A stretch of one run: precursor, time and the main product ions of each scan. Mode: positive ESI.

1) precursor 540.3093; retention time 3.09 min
strong (>30%): 215.138 200.136
medium (5-30%): 523.299 509.298 507.496 501.977 427.257 424.464 395.481 386.473 340.149 316.188 308.195 294.180 245.119 229.132 228.133 217.141 211.137 201.145 183.104 110.060

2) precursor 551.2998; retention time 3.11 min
strong (>30%): 526.992 326.206 229.148 228.132 215.134 201.138 200.135 151.979
medium (5-30%): 508.986 468.200 449.246 410.280 363.184 325.196 321.113 308.196 296.163 265.178 264.135 213.127 207.120 203.101

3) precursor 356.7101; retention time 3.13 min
strong (>30%): 230.153 229.154
medium (5-30%): 356.708 352.074 337.205 321.205 311.171 298.159 285.201 242.147 241.093 240.151 230.109 223.151 223.115 222.114 213.155 197.105 183.129 181.099 170.085 153.102

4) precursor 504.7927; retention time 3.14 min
strong (>30%): 230.109 226.112 213.088 190.104
medium (5-30%): 487.212 414.151 371.182 358.205 338.211 330.175 329.183 321.017 318.160 244.123 238.053 217.096 215.139 214.101 213.145 204.132 197.137 126.059

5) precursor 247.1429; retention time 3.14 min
strong (>30%): 247.139
medium (5-30%): 219.151 202.114 174.127 127.086 124.089 104.053 100.080

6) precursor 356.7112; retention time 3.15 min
strong (>30%): 230.158 229.156
medium (5-30%): 337.205 337.072 335.188 333.705 320.163 309.083 303.184 296.084 275.115 244.176 240.141 229.091 228.101 223.117 183.150 180.082 179.132 166.086 164.118 113.103

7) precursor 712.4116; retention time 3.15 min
strong (>30%): 712.411
medium (5-30%): 685.518 680.402 599.332 550.246 532.278 516.307 456.277 419.206 356.156 344.175 331.152 326.177 296.158 269.154 223.038 215.136 213.121 191.093 185.161 153.099 111.077

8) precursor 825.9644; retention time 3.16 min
strong (>30%): 825.966 693.952 245.894
medium (5-30%): 708.371 695.938 694.940 642.321 583.947 459.248 451.937 363.078 357.908 335.176 315.886 310.207 291.938 287.131 269.104 261.123 250.908 247.872 171.107

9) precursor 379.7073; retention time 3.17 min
strong (>30%): 344.170 268.166 245.130 229.118 218.132 217.132 143.118 118.084
medium (5-30%): 345.189 326.175 324.149 247.126 246.166 246.127 229.156 201.123 197.125 183.113 172.118 171.106 169.099 101.058

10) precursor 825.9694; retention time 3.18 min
strong (>30%): 825.964
medium (5-30%): 823.374 651.282 600.198 583.947 581.926 553.926 470.195 451.192 442.701 428.216 417.148 386.121 358.882 357.906 289.097 256.126 255.056 245.888 242.069 207.124 167.118

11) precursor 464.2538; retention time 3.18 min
strong (>30%): 245.115
medium (5-30%): 429.216 399.099 384.138 361.173 358.232 351.187 345.225 338.192 316.216 296.061 274.100 263.012 246.117 237.205 230.115 218.145 218.094 217.133 195.112 192.140 187.132

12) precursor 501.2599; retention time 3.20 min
strong (>30%): 230.112
medium (5-30%): 337.227 261.127 245.127 231.112 201.113
weak (<5%): 302.149 224.154 213.080 173.129 126.055

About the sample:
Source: Staphylococcus aureus
MS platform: maXis
This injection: clinical group: atopic dermatitis; material: bacterial isolate extract; extract: ethyl acetate/methanol 50/50, SPE Oasis HLB
Title: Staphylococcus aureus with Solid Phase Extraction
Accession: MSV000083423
